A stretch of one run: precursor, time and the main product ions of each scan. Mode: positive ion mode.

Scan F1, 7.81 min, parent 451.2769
133.0896 7
205.1647 10
229.1637 5
233.1595 8
395.2145 7
435.3383 8
448.3196 5
449.2921 4
449.3357 8
451.2782 100

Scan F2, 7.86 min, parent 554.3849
89.0618 1
117.0927 1
133.0883 2
177.1181 1
327.2118 1
551.3805 3
551.8782 1
552.3865 1
554.3859 100

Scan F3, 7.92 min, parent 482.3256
89.0605 12
177.1192 12
331.2279 29
411.3742 11
443.3080 16
479.2628 22
479.3302 48
480.3335 35
480.3728 21
482.3280 100

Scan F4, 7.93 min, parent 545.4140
117.0936 1
389.2585 1
447.3074 1
543.3380 1
543.3925 2
545.4138 100

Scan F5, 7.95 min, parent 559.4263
261.1510 1
406.2234 1
441.3316 1
555.8856 2
556.3450 1
556.3946 3
557.3684 6
557.4145 13
557.8643 1
559.4269 100

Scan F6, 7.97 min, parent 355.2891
98.9756 10
116.9875 5
159.0002 10
177.0108 10
353.2755 11
355.2890 100

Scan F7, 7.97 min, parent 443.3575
157.1074 11
179.0741 20
183.1189 9
197.1373 8
215.1476 8
259.0380 10
315.1064 12
389.1785 20
425.3504 9
441.3260 100

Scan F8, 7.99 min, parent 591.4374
411.3705 100
412.3747 33
413.3787 5
429.3806 5
589.4401 87
591.4439 6

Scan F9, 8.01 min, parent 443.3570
93.0708 4
179.0729 7
187.1546 5
315.1088 4
343.1678 5
389.1758 8
427.3289 4
441.2046 4
441.2433 4
441.3268 100

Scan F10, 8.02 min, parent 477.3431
251.0517 33
252.0568 4
307.1162 30
308.1168 6
363.1793 29
364.1828 6
419.2412 2
474.3343 3
475.3148 13
477.3429 100

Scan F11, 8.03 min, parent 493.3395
89.0604 3
133.0895 4
383.1401 3
439.2022 12
440.2059 3
441.2176 4
449.3143 15
450.3124 6
491.3434 37
493.3382 100

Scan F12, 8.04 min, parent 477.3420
251.0527 15
252.0504 2
307.1148 19
308.1203 5
363.1807 18
364.1812 5
419.2373 3
474.3304 2
475.3181 9
477.3421 100

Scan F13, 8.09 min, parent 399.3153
95.0869 4
163.0794 8
337.1145 7
397.3020 21
399.3150 100

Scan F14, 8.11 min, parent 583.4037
117.0933 1
133.0890 1
175.1373 1
580.3934 1
580.8938 1
581.3052 1
581.3999 2
583.4041 100

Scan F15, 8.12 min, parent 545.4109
543.3906 2
545.4113 100

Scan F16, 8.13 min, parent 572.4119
117.0931 49
175.1369 29
313.2039 16
389.2566 23
447.3041 19
505.3409 25
563.3851 16
569.4078 100
569.8749 18
570.4175 42

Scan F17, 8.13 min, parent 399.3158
105.0367 4
337.1147 4
341.2879 4
383.3366 4
397.2999 28
399.3144 100

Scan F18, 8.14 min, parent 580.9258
117.0918 72
175.1340 32
267.1620 40
389.2551 44
447.3045 32
505.3389 31
577.3776 28
577.4238 38
578.4151 47
579.4066 100

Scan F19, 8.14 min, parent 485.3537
138.0944 2
427.3275 2
471.3525 2
482.3329 5
483.2734 2
483.3566 23
485.3519 100

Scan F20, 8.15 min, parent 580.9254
99.0820 37
117.0923 100
186.1252 36
263.0010 46
313.2016 35
563.3883 38
577.3893 35
578.3768 39
579.3801 56
579.4249 56

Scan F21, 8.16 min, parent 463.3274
460.3697 7
461.3318 74
463.3265 100

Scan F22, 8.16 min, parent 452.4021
89.0610 59
109.1009 30
121.1059 30
133.0869 45
389.3431 100
417.3501 100
437.3453 32
449.2585 40
449.3143 80
450.3220 85

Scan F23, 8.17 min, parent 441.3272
95.0871 4
107.0865 4
135.1199 4
179.0713 4
340.2792 4
341.2880 6
371.1725 4
438.5117 3
439.3576 5
441.3267 100

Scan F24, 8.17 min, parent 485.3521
357.1473 2
471.3607 5
482.2954 5
482.3287 6
482.3783 2
483.3682 16
485.3527 100

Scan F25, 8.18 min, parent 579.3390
152.9979 10
162.9819 9
180.9925 45
199.0041 8
219.0085 9
235.0040 35
244.9888 18
262.9995 100
264.0029 12
319.0623 13

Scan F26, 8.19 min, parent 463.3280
95.0878 1
460.3153 2
460.3433 2
461.2478 2
461.3290 42
463.3260 100

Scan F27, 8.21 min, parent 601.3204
179.0707 11
259.0384 12
315.1021 34
316.1057 5
471.1832 9
499.2506 10
527.2466 15
545.2572 16
546.2603 4
601.3206 100

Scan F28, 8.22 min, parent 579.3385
162.9823 8
180.9923 46
199.0034 9
219.0095 8
235.0042 33
237.0565 9
244.9881 17
262.9998 100
264.0028 10
319.0625 13

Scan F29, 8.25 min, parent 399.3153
105.0344 6
163.0802 5
337.1125 4
397.2953 20
399.3134 100

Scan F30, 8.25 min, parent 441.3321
95.0872 5
107.0887 4
119.0865 3
353.2953 3
389.1783 4
423.3321 12
424.3293 3
425.3416 3
439.3327 6
441.3275 100

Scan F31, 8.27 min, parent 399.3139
105.0340 3
337.1086 6
397.2612 4
397.2995 19
397.3402 6
399.3133 100

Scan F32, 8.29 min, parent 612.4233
215.1290 1
269.1411 2
315.1024 1
317.1802 2
561.2484 1
609.3556 2
609.4103 6
609.9230 3
610.4237 3
612.4225 100

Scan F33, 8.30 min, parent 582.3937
115.0789 2
180.9919 8
235.0022 5
237.0586 2
244.9888 3
262.9990 11
579.3953 5
580.3904 3
580.4341 3
582.3952 100

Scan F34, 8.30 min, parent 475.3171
95.0862 15
251.0493 100
307.1133 84
308.1218 20
363.1784 72
364.1833 20
423.2096 25
472.3316 33
472.3718 55
473.3361 59

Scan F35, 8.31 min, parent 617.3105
179.0705 12
259.0366 10
269.1399 22
315.1018 26
540.0139 21
561.2511 16
613.9256 18
614.4368 37
615.4425 26
617.3148 100

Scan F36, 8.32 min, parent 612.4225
117.0919 1
269.1373 1
315.1021 1
317.1779 1
389.1753 1
609.3511 1
609.4170 4
609.9203 2
610.4220 2
612.4226 100

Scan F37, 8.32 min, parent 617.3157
179.0706 12
259.0394 14
269.1395 20
315.1017 29
540.0136 20
561.2506 11
613.9271 21
614.4384 25
615.4437 19
617.3143 100

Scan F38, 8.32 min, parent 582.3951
262.9999 4
283.2640 5
532.3488 3
532.8402 3
535.3013 5
579.3923 9
580.3439 4
580.3913 6
580.4316 6
582.3927 100

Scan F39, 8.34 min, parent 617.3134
179.0702 12
259.0384 13
269.1404 26
315.1016 34
389.1755 13
540.0106 15
613.9271 20
614.4330 18
615.4440 14
617.3140 100

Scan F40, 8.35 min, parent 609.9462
117.0921 84
175.1349 35
215.1309 34
313.2007 24
389.2586 38
447.2986 37
505.3423 30
607.3444 26
607.4257 100
608.4236 67

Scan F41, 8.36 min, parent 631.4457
117.0921 4
175.1353 2
333.1707 2
389.2547 2
447.2967 2
505.3325 2
628.4366 4
628.9084 2
629.4629 20
631.4468 100

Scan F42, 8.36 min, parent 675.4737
337.1100 13
359.2200 2
365.1400 25
366.1480 2
671.9556 1
672.4486 8
672.9499 3
673.4921 26
673.9360 1
675.4747 100

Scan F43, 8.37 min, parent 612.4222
117.0912 1
269.1409 1
315.1011 1
389.1779 1
447.3016 1
505.3351 1
609.3496 2
609.4141 1
609.9142 1
612.4222 100

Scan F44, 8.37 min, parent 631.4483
117.0918 5
175.1347 2
305.1647 2
333.1738 2
447.2974 2
505.3445 2
628.4188 5
628.9260 3
629.4650 16
631.4462 100

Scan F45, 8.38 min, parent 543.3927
217.1094 1
269.0717 1
337.1078 1
441.3135 1
499.3502 1
505.2986 2
540.4143 2
541.3643 3
541.4135 11
543.3942 100

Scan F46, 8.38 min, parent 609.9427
117.0914 51
175.1344 32
209.0604 33
331.2171 28
389.2545 26
417.2400 26
505.3398 35
606.9077 37
607.4240 100
608.4158 66

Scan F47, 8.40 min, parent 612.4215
117.0918 1
269.1384 1
315.1032 1
389.2558 1
447.2935 1
609.3504 1
609.4179 2
609.9175 1
610.4211 1
612.4216 100

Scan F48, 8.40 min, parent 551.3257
421.1860 2
449.2578 6
450.2635 2
451.2703 5
477.2525 8
493.2471 3
495.2613 5
549.3073 12
549.3846 5
551.3249 100

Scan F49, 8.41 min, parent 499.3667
158.9660 1
397.2989 2
439.3551 2
441.2229 1
455.3560 2
483.3582 2
497.2823 6
497.3321 4
497.3820 9
499.3662 100

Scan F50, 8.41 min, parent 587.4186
223.0640 1
251.0573 1
411.3662 3
519.2696 1
541.3046 2
542.2949 1
584.3933 7
584.8914 3
585.4420 16
587.4186 100

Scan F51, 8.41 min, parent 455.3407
123.1205 1
331.2141 3
407.3376 2
437.3486 5
438.3540 2
452.3263 5
452.5261 8
453.3591 5
453.5388 2
455.3402 100

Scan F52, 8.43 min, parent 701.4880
310.2883 1
337.1078 1
698.4739 1
699.4734 2
701.4893 100

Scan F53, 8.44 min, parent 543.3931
251.0571 1
287.1594 1
397.3004 1
441.3231 1
503.2834 1
540.3670 3
541.2881 1
541.3715 5
541.4138 18
543.3930 100

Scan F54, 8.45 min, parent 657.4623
611.4131 1
653.8809 1
654.3863 1
654.4464 1
655.4565 2
655.9345 1
657.4620 100

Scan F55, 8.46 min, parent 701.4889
309.2825 1
337.1124 1
697.9089 1
698.4785 1
699.4653 2
701.4883 100

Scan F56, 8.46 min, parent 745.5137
309.2833 1
310.2844 1
742.4849 1
743.5058 2
743.9272 1
745.5150 100

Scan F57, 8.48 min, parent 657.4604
310.2876 1
375.2022 1
611.4125 1
611.9140 1
654.4109 1
654.4536 1
655.4365 1
655.4689 2
657.4612 100

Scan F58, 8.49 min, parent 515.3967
363.1702 2
477.3424 3
478.3384 2
495.3513 2
512.3012 1
512.4084 2
513.3664 8
515.3969 100

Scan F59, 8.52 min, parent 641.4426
117.0923 1
305.1589 2
325.2068 1
529.3704 1
611.4160 1
621.4234 1
638.4241 3
638.9153 1
639.4349 3
641.4418 100

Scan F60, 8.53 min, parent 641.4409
117.0921 1
305.1606 2
389.2525 1
638.4267 1
638.9271 1
639.4275 2
639.9187 1
641.4419 100

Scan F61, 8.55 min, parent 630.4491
117.0922 36
175.1348 23
313.1997 19
389.2559 30
447.2930 26
533.3914 23
626.9176 20
627.4410 100
627.9247 38
628.4499 41

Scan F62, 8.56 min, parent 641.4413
117.0919 1
175.1347 1
305.1591 1
389.2550 1
447.2991 1
638.4263 1
638.9307 1
639.4393 1
641.4413 100

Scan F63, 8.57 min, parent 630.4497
117.0918 69
175.1342 32
389.2548 40
447.3000 38
533.3868 25
563.3842 30
626.9193 35
627.4436 100
627.9236 27
628.4534 40

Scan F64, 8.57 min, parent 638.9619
117.0904 75
175.1332 97
233.1756 59
389.2566 59
447.2898 47
505.3417 50
621.4319 40
635.4448 41
636.4537 48
637.4416 100

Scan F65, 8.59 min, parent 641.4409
117.0907 1
305.1608 1
389.2548 1
638.4232 1
639.4374 1
641.4407 100

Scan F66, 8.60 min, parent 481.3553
107.0869 2
125.1004 4
478.3472 4
479.3499 7
481.3536 100

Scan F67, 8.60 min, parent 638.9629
117.0917 79
175.1360 66
389.2516 73
447.2970 100
563.3798 53
571.4031 73
621.4187 63
635.4462 47
636.4244 47
637.4202 99

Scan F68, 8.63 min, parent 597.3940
87.0464 6
259.1220 6
261.1339 16
485.3466 5
574.3958 8
574.8911 4
594.4028 8
595.3970 12
595.4132 12
597.3954 100

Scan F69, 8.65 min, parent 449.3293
362.2620 9
363.2692 6
409.3176 5
446.3149 17
447.3216 17
449.3278 100

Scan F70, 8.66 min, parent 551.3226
217.1059 3
441.3210 5
449.2594 6
451.2651 5
477.2504 4
495.2618 5
548.3685 4
548.4038 5
549.3764 31
551.3228 100

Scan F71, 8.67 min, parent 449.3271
446.3103 4
447.2985 5
449.3280 100

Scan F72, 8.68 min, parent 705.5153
158.0827 3
176.0947 2
365.1380 23
366.1411 4
542.4456 11
543.4504 2
702.4367 2
702.5078 6
703.5053 13
705.5175 100

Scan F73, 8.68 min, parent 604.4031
90.9771 4
305.1778 2
365.1367 3
428.2115 3
483.3499 2
601.4348 17
601.8866 2
602.4128 8
602.9000 3
604.4019 100

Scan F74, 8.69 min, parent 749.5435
337.1111 1
365.1351 2
393.2101 2
394.2223 1
423.3493 2
745.5402 2
746.5445 11
747.5292 13
747.9767 2
749.5446 100

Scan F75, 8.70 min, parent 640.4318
115.0765 3
305.1588 3
571.4038 1
590.3879 1
637.4219 3
637.5030 2
637.9175 2
638.4196 2
638.5129 1
640.4312 100

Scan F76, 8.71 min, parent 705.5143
158.0829 3
365.1383 18
366.1411 3
540.4687 2
542.4460 7
543.4474 2
702.5294 7
703.4520 5
703.5011 10
705.5166 100

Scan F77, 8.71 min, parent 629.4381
115.0755 37
317.1793 12
387.2370 22
445.2793 20
450.2621 11
626.4175 96
626.9189 44
627.3377 13
627.4402 100
627.9124 15

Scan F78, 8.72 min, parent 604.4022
101.0607 3
333.2052 2
428.2392 2
428.7332 2
600.8978 2
601.3840 8
601.4319 14
601.8731 2
602.4344 8
604.4022 100

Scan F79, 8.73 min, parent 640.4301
115.0764 2
305.1579 2
590.3814 1
637.4096 4
637.4481 3
637.5016 2
637.9132 1
638.4196 2
638.5045 2
640.4305 100

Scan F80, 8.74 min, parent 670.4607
117.0927 1
175.1348 1
667.3950 2
667.4515 2
667.5167 3
667.8898 1
668.3933 1
668.4439 1
668.5009 1
670.4605 100

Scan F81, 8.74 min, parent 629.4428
115.0754 8
311.1851 4
317.1695 5
450.2563 5
533.3943 4
603.4162 4
626.4144 100
626.9199 63
627.4171 45
627.9169 8

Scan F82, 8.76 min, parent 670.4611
117.0922 1
389.2561 1
447.2965 1
448.2917 1
667.3906 1
667.4558 1
667.5146 2
668.4627 1
668.5232 1
670.4612 100

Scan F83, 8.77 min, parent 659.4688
117.0911 20
175.1338 30
233.1765 15
305.1593 40
389.2535 19
447.2965 18
505.3424 23
656.4435 25
657.4910 100
659.4711 48

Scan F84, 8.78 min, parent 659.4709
117.0918 34
175.1343 28
233.1773 19
305.1598 28
389.2564 21
447.2962 18
505.3360 19
563.3832 20
656.4243 15
657.4935 100

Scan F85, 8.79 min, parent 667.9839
117.0912 80
175.1343 83
186.1246 52
233.1772 59
389.2509 75
447.2940 100
505.3371 56
563.3830 49
665.4351 98
665.4963 100

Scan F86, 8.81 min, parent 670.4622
117.0915 1
175.1341 1
389.2543 1
407.2089 1
447.2962 1
563.3795 1
667.4310 1
670.4625 100

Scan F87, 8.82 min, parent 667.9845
117.0929 76
157.1041 43
175.1357 65
389.2533 72
447.2990 66
505.3404 57
563.3792 61
621.4223 58
665.4679 100
666.4781 48

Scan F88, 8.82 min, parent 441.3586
135.1171 2
203.1722 2
222.9120 2
425.3400 2
441.3586 100

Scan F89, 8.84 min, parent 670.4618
117.0919 1
175.1360 1
389.2563 1
407.2085 1
447.2973 1
505.3381 1
563.3817 1
667.4540 1
670.4622 100

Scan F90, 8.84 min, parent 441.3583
425.3375 2
438.3490 5
438.5178 3
439.3535 4
441.3577 100

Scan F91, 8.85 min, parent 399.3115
337.1079 6
397.3318 38
399.3115 100

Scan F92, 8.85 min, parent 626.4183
541.0158 10
603.4102 5
622.0336 5
622.9436 4
623.0363 100
623.3584 8
623.4302 13
624.0399 31
624.4317 8
626.4193 88

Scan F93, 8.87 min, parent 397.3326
337.1097 9
338.1068 5
397.3318 100

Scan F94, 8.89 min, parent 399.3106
95.0872 4
163.0763 4
337.1054 3
397.2803 3
397.3299 11
399.3114 100

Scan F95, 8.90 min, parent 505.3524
460.3294 4
461.3328 17
462.3376 3
463.3572 4
481.3714 3
502.3602 6
502.8529 3
503.3559 7
503.4163 2
505.3535 100

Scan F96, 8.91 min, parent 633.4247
101.0619 5
226.9546 4
317.1716 2
333.2001 2
608.0507 2
608.3854 2
630.4160 10
630.9194 5
631.4292 35
633.4227 100

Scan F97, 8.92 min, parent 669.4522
115.0758 1
117.0911 1
143.1052 1
666.4833 1
666.7549 2
667.0828 2
667.4566 3
667.5090 2
667.7596 1
669.4516 100

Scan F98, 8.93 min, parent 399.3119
157.1056 3
291.2709 3
397.2956 3
399.3116 100

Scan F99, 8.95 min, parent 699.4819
117.0927 1
175.1343 1
233.1787 1
311.2971 1
349.1849 1
447.2942 1
696.4632 2
697.4689 2
697.9660 2
699.4815 100

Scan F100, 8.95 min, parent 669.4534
115.0758 2
143.1069 1
666.4158 1
666.4655 2
666.5092 3
666.7482 2
667.0928 3
667.4425 6
667.5038 5
669.4529 100

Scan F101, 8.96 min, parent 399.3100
95.0852 4
135.1182 3
157.1004 3
159.1193 5
175.1135 7
291.2687 5
337.1104 4
365.3173 4
383.3293 4
399.3099 100

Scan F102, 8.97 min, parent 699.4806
117.0915 1
157.1041 1
175.1337 1
311.3006 1
349.1848 1
447.2950 1
696.4590 1
697.4688 1
697.9670 1
699.4814 100

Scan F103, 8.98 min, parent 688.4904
117.0925 52
175.1331 41
389.2532 36
447.2938 40
505.3374 49
621.4232 35
685.4843 100
686.4545 56
686.4948 59
686.9521 31

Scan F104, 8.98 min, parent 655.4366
305.1597 5
337.1064 14
338.1104 14
632.4360 5
632.9327 4
652.0762 4
652.4140 7
652.7449 4
653.4402 14
655.4377 100

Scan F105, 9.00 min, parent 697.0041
117.0915 66
175.1343 56
389.2535 69
447.2931 58
505.3417 59
563.3799 60
621.4246 54
693.4577 100
694.4559 74
695.4720 79

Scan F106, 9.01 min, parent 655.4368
305.1585 5
337.1060 17
338.1095 16
339.1120 4
632.4363 6
632.9364 4
652.4248 6
652.9264 3
653.4408 15
655.4373 100

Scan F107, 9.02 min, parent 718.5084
117.0902 90
175.1341 80
186.1254 54
389.2544 83
447.2943 100
505.3363 55
563.3774 53
715.5171 63
716.5359 45
718.5153 62

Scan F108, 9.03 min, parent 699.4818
117.0912 1
175.1348 1
389.2567 1
447.2956 1
505.3372 1
699.4815 100

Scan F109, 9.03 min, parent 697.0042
117.0907 70
175.1338 49
389.2521 53
447.2942 63
505.3419 59
563.3800 40
621.4214 44
693.4598 100
694.4661 66
695.4659 42

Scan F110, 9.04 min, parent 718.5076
117.0910 100
175.1343 87
389.2532 77
447.2965 93
505.3414 59
563.3765 64
621.4232 49
715.5323 96
716.5393 52
718.5142 59

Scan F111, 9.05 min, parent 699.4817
117.0910 1
389.2542 1
447.2957 1
505.3360 1
563.3774 1
697.4682 1
699.4821 100

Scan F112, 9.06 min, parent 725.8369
337.1056 4
389.2528 4
447.2982 4
525.3580 4
621.3271 4
699.4791 4
722.4670 5
723.3876 7
723.4956 14
725.8372 100

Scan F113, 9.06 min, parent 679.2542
337.0500 3
337.1061 45
338.1111 11
365.1382 100
366.1410 23
676.4509 6
677.4505 42

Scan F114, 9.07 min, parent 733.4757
337.1049 8
698.4795 27
698.9810 23
699.4791 100
699.9843 77
700.4850 46
700.9850 16
730.5117 10
731.4653 20
731.5289 35

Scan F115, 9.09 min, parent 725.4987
337.1083 3
409.2735 3
447.2966 4
599.4296 7
600.4382 4
621.3314 3
722.4742 4
723.4028 9
723.5026 12
725.4994 100

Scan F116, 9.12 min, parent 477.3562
475.2573 4
475.3101 4
475.3407 4
477.3581 100

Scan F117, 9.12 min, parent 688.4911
115.0762 31
311.1844 9
503.3172 10
661.9627 14
684.9586 90
685.4664 100
685.9578 23
686.1030 9
686.4917 17
686.9677 10

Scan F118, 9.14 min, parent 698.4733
115.0764 1
117.0922 1
349.1837 1
447.3008 1
505.3407 1
621.4170 1
695.4702 2
696.4681 2
696.9598 1
698.4733 100

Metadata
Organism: Homo sapiens
MS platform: impact
Method: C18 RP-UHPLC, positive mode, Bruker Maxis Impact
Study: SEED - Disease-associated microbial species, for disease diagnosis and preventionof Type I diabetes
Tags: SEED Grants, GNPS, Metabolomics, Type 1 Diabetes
